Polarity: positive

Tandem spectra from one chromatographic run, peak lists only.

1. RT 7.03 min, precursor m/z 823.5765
MZ = { 819.5475, 819.6288, 820.5476, 820.6296, 821.5567, 823.5758 };
rel_int = { 3, 1, 2, 1, 2, 100 };

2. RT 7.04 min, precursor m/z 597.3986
MZ = { 85.1012, 87.0433, 89.0599, 97.1009, 133.0847, 177.1121, 221.1380, 247.2389, 265.2519, 309.2797, 310.2823, 594.3624, 594.8663, 595.3847 };
rel_int = { 4, 4, 35, 4, 31, 20, 4, 4, 5, 100, 22, 16, 9, 6 };

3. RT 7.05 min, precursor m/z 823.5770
MZ = { 184.0705, 819.5430, 819.6192, 820.5480, 821.5485, 823.5753 };
rel_int = { 1, 4, 1, 4, 1, 100 };

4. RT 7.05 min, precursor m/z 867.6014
MZ = { 863.5662, 863.6448, 864.5097, 864.5762, 864.6555, 865.5806, 867.5998 };
rel_int = { 6, 2, 1, 4, 1, 2, 100 };

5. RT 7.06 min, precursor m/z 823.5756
MZ = { 819.5447, 819.6177, 820.5540, 821.5145, 821.5667, 823.5765 };
rel_int = { 4, 1, 4, 1, 1, 100 };

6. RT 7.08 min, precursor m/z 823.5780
MZ = { 89.0609, 184.0718, 819.5405, 819.6131, 820.5492, 820.6262, 821.5518, 823.5755 };
rel_int = { 1, 1, 5, 2, 4, 1, 1, 100 };

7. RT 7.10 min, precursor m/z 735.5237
MZ = { 178.1144, 283.2697, 731.4942, 732.5020, 733.4497, 733.5080, 735.5240 };
rel_int = { 1, 1, 1, 2, 2, 2, 100 };

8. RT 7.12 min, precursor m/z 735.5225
MZ = { 731.4992, 732.5029, 733.4517, 733.4919, 733.5039, 735.5238 };
rel_int = { 1, 3, 1, 1, 1, 100 };

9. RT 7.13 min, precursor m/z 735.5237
MZ = { 89.0597, 731.4889, 732.4965, 732.5671, 733.4537, 733.5002, 735.5227 };
rel_int = { 1, 1, 4, 1, 1, 1, 100 };

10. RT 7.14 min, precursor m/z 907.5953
MZ = { 89.0586, 133.0853, 227.1944, 285.2779, 309.2771, 310.2822, 315.2899, 625.3373, 845.6105, 889.6456, 903.6434, 905.5380, 907.5955 };
rel_int = { 1, 1, 1, 1, 1, 1, 1, 1, 1, 1, 2, 1, 100 };

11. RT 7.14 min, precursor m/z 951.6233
MZ = { 89.0596, 113.1330, 133.0847, 309.2826, 310.2825, 669.3713, 889.6392, 947.6666, 948.6152, 948.6715, 949.5604, 951.6233 };
rel_int = { 1, 1, 1, 1, 1, 1, 1, 1, 1, 1, 1, 100 };

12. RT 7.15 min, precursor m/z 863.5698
MZ = { 89.0604, 113.1300, 133.0879, 283.2591, 309.2770, 310.2834, 496.8265, 581.3060, 859.6161, 860.5400, 860.5891, 861.5522, 863.5695 };
rel_int = { 2, 1, 1, 1, 1, 1, 1, 2, 1, 1, 1, 1, 100 };

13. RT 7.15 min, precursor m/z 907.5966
MZ = { 89.0595, 309.2776, 310.2846, 315.2897, 625.3401, 697.3693, 903.6432, 904.5460, 904.6600, 905.6270, 907.5967 };
rel_int = { 1, 1, 1, 1, 1, 1, 1, 1, 1, 1, 100 };

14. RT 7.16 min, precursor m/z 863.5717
MZ = { 89.0608, 103.0778, 133.0867, 177.1129, 271.2589, 309.2789, 315.2889, 397.2552, 581.3110, 859.6296, 860.5500, 860.6108, 861.5338, 863.5695 };
rel_int = { 2, 1, 1, 1, 1, 1, 1, 1, 1, 1, 1, 1, 1, 100 };

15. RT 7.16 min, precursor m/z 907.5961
MZ = { 89.0609, 133.0833, 191.1226, 283.1712, 286.2819, 309.2787, 537.3292, 625.3243, 903.6528, 904.6569, 905.5061, 905.5817, 907.5972 };
rel_int = { 1, 1, 1, 1, 1, 2, 1, 1, 1, 1, 1, 1, 100 };

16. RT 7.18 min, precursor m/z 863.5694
MZ = { 89.0587, 133.0867, 177.1124, 227.1248, 315.2902, 581.3154, 859.6323, 860.5109, 860.6086, 860.6680, 861.4933, 861.5536, 862.0342, 863.5702 };
rel_int = { 1, 1, 1, 2, 1, 1, 1, 1, 1, 1, 1, 1, 1, 100 };

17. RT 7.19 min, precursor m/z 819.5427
MZ = { 85.1013, 89.0608, 109.1012, 133.0843, 285.2851, 309.2837, 327.2032, 537.2925, 757.5670, 815.5737, 816.5142, 817.5131, 818.0065, 819.5445 };
rel_int = { 1, 1, 1, 1, 1, 1, 1, 1, 1, 1, 1, 2, 1, 100 };

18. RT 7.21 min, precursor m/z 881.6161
MZ = { 89.0580, 309.2769, 310.2808, 467.3743, 819.5393, 877.5424, 877.6519, 877.6841, 878.5606, 878.6599, 879.5361, 879.5916, 879.6633, 881.6160 };
rel_int = { 1, 3, 1, 1, 1, 3, 1, 1, 3, 1, 2, 3, 1, 100 };

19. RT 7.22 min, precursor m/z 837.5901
MZ = { 133.0869, 177.1115, 283.2659, 309.2798, 310.2791, 833.5261, 833.6377, 834.0323, 834.4716, 834.5352, 834.6043, 834.9993, 835.5329, 837.5911 };
rel_int = { 1, 1, 1, 4, 1, 4, 1, 1, 2, 3, 1, 1, 3, 100 };

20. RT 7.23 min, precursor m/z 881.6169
MZ = { 133.0857, 309.2794, 819.5513, 877.4888, 877.5568, 877.6677, 878.5585, 878.6681, 879.5609, 879.6541, 881.6179 };
rel_int = { 1, 2, 1, 1, 2, 1, 2, 1, 2, 1, 100 };

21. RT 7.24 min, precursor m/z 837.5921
MZ = { 93.0690, 133.0837, 283.2419, 309.2780, 833.5134, 833.6289, 834.4730, 834.5349, 834.6602, 835.5133, 835.5656, 837.5908 };
rel_int = { 1, 1, 1, 2, 2, 1, 1, 2, 1, 2, 1, 100 };

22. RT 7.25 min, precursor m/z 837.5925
MZ = { 133.0884, 215.1265, 227.2348, 309.2776, 816.6108, 833.4601, 833.5204, 833.6313, 834.5333, 834.5877, 835.5316, 837.5906 };
rel_int = { 1, 1, 1, 2, 1, 1, 1, 1, 2, 1, 2, 100 };

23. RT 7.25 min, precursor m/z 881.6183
MZ = { 309.2816, 877.5414, 877.6655, 878.5168, 878.5623, 878.6251, 879.0395, 879.5575, 879.6249, 881.6154 };
rel_int = { 1, 2, 1, 1, 1, 1, 1, 1, 1, 100 };

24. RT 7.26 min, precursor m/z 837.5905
MZ = { 89.0607, 184.0719, 309.2779, 833.5117, 834.5281, 834.5714, 835.5481, 837.5923 };
rel_int = { 1, 1, 1, 2, 2, 1, 1, 100 };

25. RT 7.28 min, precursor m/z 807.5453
MZ = { 184.0735, 283.2610, 284.2660, 309.2804, 551.3024, 803.5258, 803.6005, 804.5200, 805.0209, 805.5170, 806.0082, 807.5458 };
rel_int = { 4, 2, 1, 1, 1, 1, 1, 3, 3, 2, 1, 100 };

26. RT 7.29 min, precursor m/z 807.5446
MZ = { 133.0914, 184.0742, 283.2654, 284.2664, 309.2719, 551.3139, 803.5933, 804.5098, 804.5921, 805.0149, 805.5147, 806.0178, 807.5452 };
rel_int = { 1, 2, 1, 1, 1, 1, 1, 4, 1, 4, 2, 1, 100 };

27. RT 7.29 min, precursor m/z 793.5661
MZ = { 89.0585, 184.0765, 215.1328, 283.2794, 309.2786, 789.5107, 789.6125, 790.4423, 790.4993, 790.5389, 791.5041, 791.5424, 793.5652 };
rel_int = { 1, 1, 1, 1, 1, 1, 1, 1, 1, 1, 2, 1, 100 };

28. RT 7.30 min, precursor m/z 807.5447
MZ = { 89.0583, 133.0858, 184.0723, 283.2597, 551.3065, 803.5073, 803.5929, 804.5194, 804.6173, 805.0126, 805.5104, 806.0097, 807.5464 };
rel_int = { 1, 1, 4, 1, 1, 1, 1, 6, 1, 3, 2, 1, 100 };

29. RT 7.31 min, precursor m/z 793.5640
MZ = { 89.0587, 184.0731, 215.1286, 309.2803, 789.5013, 790.0007, 790.4578, 790.5084, 790.6330, 790.9863, 791.5081, 791.5678, 793.5657 };
rel_int = { 1, 1, 1, 2, 1, 1, 1, 1, 1, 1, 2, 1, 100 };

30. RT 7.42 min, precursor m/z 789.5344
MZ = { 89.0595, 133.0829, 309.2795, 310.2812, 507.2720, 508.2841, 785.5131, 785.5804, 786.5864, 787.5029, 787.5776, 789.5331 };
rel_int = { 1, 1, 2, 1, 1, 1, 1, 1, 1, 1, 1, 100 };

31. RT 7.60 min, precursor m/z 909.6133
MZ = { 87.0453, 283.2594, 309.2756, 311.3025, 437.3308, 625.3314, 905.5491, 905.6028, 905.6503, 906.5616, 906.6215, 907.5787, 908.0773, 909.6138 };
rel_int = { 1, 1, 1, 2, 1, 1, 1, 1, 1, 1, 1, 2, 2, 100 };

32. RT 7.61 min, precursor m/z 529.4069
MZ = { 89.0582, 133.0868, 181.1118, 227.1237, 245.1370, 311.2982, 339.2885, 509.3814, 525.3676, 525.8494, 526.3783, 526.8521, 527.3828, 529.4073 };
rel_int = { 1, 1, 1, 1, 1, 2, 1, 1, 1, 1, 29, 1, 11, 100 };

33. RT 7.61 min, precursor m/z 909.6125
MZ = { 199.1341, 215.1322, 311.2931, 312.2983, 625.3563, 905.0522, 905.5874, 906.6591, 907.4574, 907.5956, 908.0725, 909.6123 };
rel_int = { 1, 1, 2, 1, 1, 1, 3, 1, 1, 2, 1, 100 };

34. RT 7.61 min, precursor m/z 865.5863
MZ = { 133.0849, 283.2646, 309.2760, 311.2924, 312.2953, 481.2842, 861.5362, 861.6276, 862.0891, 862.5469, 862.6484, 863.5574, 864.0531, 865.5867 };
rel_int = { 1, 1, 2, 1, 1, 1, 1, 1, 1, 2, 1, 8, 7, 100 };

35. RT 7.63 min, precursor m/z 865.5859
MZ = { 89.0594, 199.1281, 309.2778, 311.2979, 312.3026, 581.3087, 861.5267, 861.5861, 862.0092, 862.5556, 863.0306, 863.5574, 864.0543, 865.5870 };
rel_int = { 1, 1, 1, 1, 1, 2, 1, 2, 1, 2, 1, 7, 4, 100 };

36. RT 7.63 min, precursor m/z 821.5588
MZ = { 149.1319, 184.0699, 199.1301, 215.1301, 283.2609, 309.2810, 311.2965, 537.2858, 817.5416, 818.5021, 819.0015, 819.5282, 820.0250, 821.5605 };
rel_int = { 1, 1, 1, 1, 2, 2, 2, 2, 2, 3, 1, 9, 13, 100 };

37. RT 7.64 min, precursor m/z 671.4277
MZ = { 89.0598, 133.0875, 177.1105, 309.2773, 311.2961, 312.3002, 313.3025, 660.4221, 667.9053, 668.4201, 668.9443, 669.4493, 669.9131, 671.4282 };
rel_int = { 5, 5, 3, 2, 31, 9, 3, 2, 3, 4, 9, 10, 3, 100 };

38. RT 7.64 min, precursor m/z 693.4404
MZ = { 89.0583, 133.0865, 177.1086, 199.1315, 265.1653, 309.2794, 311.2945, 312.2994, 689.4870, 690.4246, 690.4869, 690.9646, 691.4822, 693.4401 };
rel_int = { 7, 4, 3, 5, 3, 5, 21, 4, 20, 5, 38, 15, 22, 100 };

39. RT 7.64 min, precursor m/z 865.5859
MZ = { 89.0599, 133.0882, 215.1190, 277.2138, 309.2794, 855.0338, 861.5844, 862.0136, 862.5211, 862.6071, 863.0398, 863.5585, 864.0433, 865.5865 };
rel_int = { 1, 1, 1, 1, 1, 1, 2, 1, 2, 1, 1, 4, 3, 100 };

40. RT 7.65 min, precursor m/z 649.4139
MZ = { 89.0612, 117.0918, 133.0853, 199.1237, 309.2827, 311.2938, 312.2933, 645.4558, 645.4981, 646.4567, 646.9377, 647.3988, 647.4462, 649.4141 };
rel_int = { 4, 5, 5, 4, 3, 33, 10, 7, 7, 30, 9, 7, 12, 100 };

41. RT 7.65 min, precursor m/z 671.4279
MZ = { 89.0607, 133.0870, 177.1146, 227.1301, 239.1537, 283.2622, 309.2747, 311.2944, 312.3004, 482.3611, 668.4247, 668.9489, 669.4511, 671.4256 };
rel_int = { 3, 4, 3, 4, 2, 2, 3, 27, 7, 2, 5, 9, 7, 100 };

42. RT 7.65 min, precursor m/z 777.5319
MZ = { 133.0855, 199.1352, 215.1265, 283.2634, 309.2802, 311.2927, 756.5607, 773.8117, 773.9669, 773.9922, 774.4907, 775.5023, 776.0025, 777.5349 };
rel_int = { 1, 1, 1, 1, 4, 2, 2, 2, 2, 2, 4, 17, 17, 100 };

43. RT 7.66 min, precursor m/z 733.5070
MZ = { 133.0852, 309.2781, 311.2929, 312.2984, 321.2444, 449.2307, 729.4717, 729.7810, 729.9631, 730.4783, 730.9811, 731.4843, 731.9663, 733.5080 };
rel_int = { 2, 5, 2, 2, 2, 2, 1, 2, 2, 4, 2, 10, 9, 100 };

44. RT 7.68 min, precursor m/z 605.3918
MZ = { 89.0602, 133.0849, 177.1096, 283.2644, 285.2801, 311.2930, 312.2989, 601.4305, 602.4314, 602.9127, 603.3879, 603.4346, 603.8785, 605.3900 };
rel_int = { 4, 7, 3, 3, 3, 31, 4, 5, 32, 4, 8, 12, 3, 100 };

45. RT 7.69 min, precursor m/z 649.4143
MZ = { 89.0583, 117.0931, 133.0885, 177.1126, 309.2828, 311.2983, 312.3001, 321.2448, 645.4578, 645.8979, 646.4596, 646.9242, 647.4519, 649.4145 };
rel_int = { 4, 5, 7, 5, 4, 18, 6, 3, 13, 5, 62, 7, 25, 100 };

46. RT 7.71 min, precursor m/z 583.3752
MZ = { 109.1004, 133.0891, 177.1057, 232.1286, 311.2947, 312.3008, 339.2861, 355.3179, 572.3836, 572.8885, 580.3818, 580.8718, 581.3964, 583.3753 };
rel_int = { 3, 3, 2, 2, 16, 3, 2, 2, 2, 2, 3, 2, 6, 100 };

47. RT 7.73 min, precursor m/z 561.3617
MZ = { 89.0587, 133.0841, 197.1593, 281.2943, 311.2953, 312.3035, 313.3060, 539.3546, 558.3534, 558.4084, 558.8688, 559.3510, 559.4133, 561.3617 };
rel_int = { 3, 3, 2, 5, 21, 4, 4, 2, 3, 19, 2, 6, 9, 100 };

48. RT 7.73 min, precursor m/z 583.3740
MZ = { 133.0876, 177.1126, 221.1366, 308.7455, 311.2946, 312.2940, 321.1256, 572.4094, 580.4172, 580.8920, 581.3678, 581.4202, 581.8464, 583.3760 };
rel_int = { 2, 2, 2, 2, 22, 3, 2, 2, 2, 3, 4, 5, 2, 100 };

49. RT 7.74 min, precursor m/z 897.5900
MZ = { 215.1290, 283.2537, 311.2936, 893.5560, 893.6359, 894.0422, 894.5441, 894.5832, 895.0399, 895.0790, 895.5517, 895.6315, 896.0525, 897.5907 };
rel_int = { 1, 2, 1, 4, 5, 1, 5, 5, 2, 2, 4, 39, 1, 100 };

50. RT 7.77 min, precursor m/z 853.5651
MZ = { 133.0855, 215.1238, 227.1998, 283.2728, 309.2820, 311.2957, 419.2277, 849.5670, 849.9918, 850.5578, 851.0441, 851.6035, 852.0402, 853.5663 };
rel_int = { 2, 2, 2, 2, 2, 4, 2, 10, 2, 7, 2, 47, 2, 100 };

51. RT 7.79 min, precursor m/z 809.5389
MZ = { 151.1102, 184.0753, 199.0990, 309.2433, 309.2817, 311.3011, 482.3598, 805.5233, 806.0064, 806.5355, 807.0070, 807.5818, 807.9984, 809.5403 };
rel_int = { 1, 7, 2, 2, 4, 3, 2, 11, 3, 9, 2, 52, 2, 100 };

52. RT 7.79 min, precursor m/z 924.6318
MZ = { 227.1993, 309.2788, 639.3606, 920.5914, 920.6611, 921.6094, 922.0090, 922.0774, 922.6182, 923.0920, 924.6327 };
rel_int = { 3, 1, 1, 2, 1, 5, 1, 1, 3, 1, 100 };

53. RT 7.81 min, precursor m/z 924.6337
MZ = { 227.2011, 311.2907, 639.3582, 920.6082, 921.6423, 922.6439, 923.0328, 923.0819, 924.6297 };
rel_int = { 7, 2, 1, 2, 2, 1, 1, 1, 100 };

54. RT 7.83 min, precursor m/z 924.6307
MZ = { 133.0819, 227.2016, 311.2939, 312.2931, 639.3556, 920.5825, 921.5997, 922.0463, 922.4743, 922.6030, 923.0889, 924.6323 };
rel_int = { 1, 11, 2, 2, 2, 1, 3, 1, 1, 2, 2, 100 };

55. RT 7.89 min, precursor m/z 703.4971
MZ = { 419.2250, 703.4969 };
rel_int = { 1, 100 };

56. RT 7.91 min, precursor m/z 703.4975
MZ = { 419.2262, 703.4975 };
rel_int = { 1, 100 };

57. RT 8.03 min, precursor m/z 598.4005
MZ = { 89.0596, 133.0835, 177.1112, 311.2921, 312.2962, 336.2621, 565.3929, 587.4147, 594.9003, 595.3794, 595.4232, 595.9243, 596.4217, 598.3985 };
rel_int = { 1, 4, 1, 2, 2, 1, 2, 3, 2, 2, 2, 2, 5, 100 };

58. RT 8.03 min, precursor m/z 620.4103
MZ = { 133.0869, 245.9378, 287.9461, 290.9240, 331.9537, 393.9704, 455.9856, 475.9937, 477.9860, 540.0043, 558.0151, 617.4444, 618.4339, 620.4117 };
rel_int = { 6, 7, 6, 6, 9, 5, 7, 8, 8, 19, 10, 10, 6, 100 };

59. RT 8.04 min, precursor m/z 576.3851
MZ = { 89.0576, 103.0763, 133.0848, 177.1122, 221.1418, 265.1628, 298.1636, 337.3143, 565.8965, 572.4150, 573.4236, 573.9073, 574.4094, 576.3860 };
rel_int = { 1, 1, 2, 2, 1, 1, 1, 2, 3, 2, 12, 2, 4, 100 };

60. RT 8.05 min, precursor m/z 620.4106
MZ = { 245.9367, 269.9373, 289.9423, 393.9740, 413.9766, 415.9756, 475.9933, 477.9928, 540.0044, 558.0150, 617.4536, 617.9300, 618.4312, 620.4102 };
rel_int = { 12, 7, 7, 12, 11, 9, 15, 16, 30, 12, 8, 7, 7, 100 };
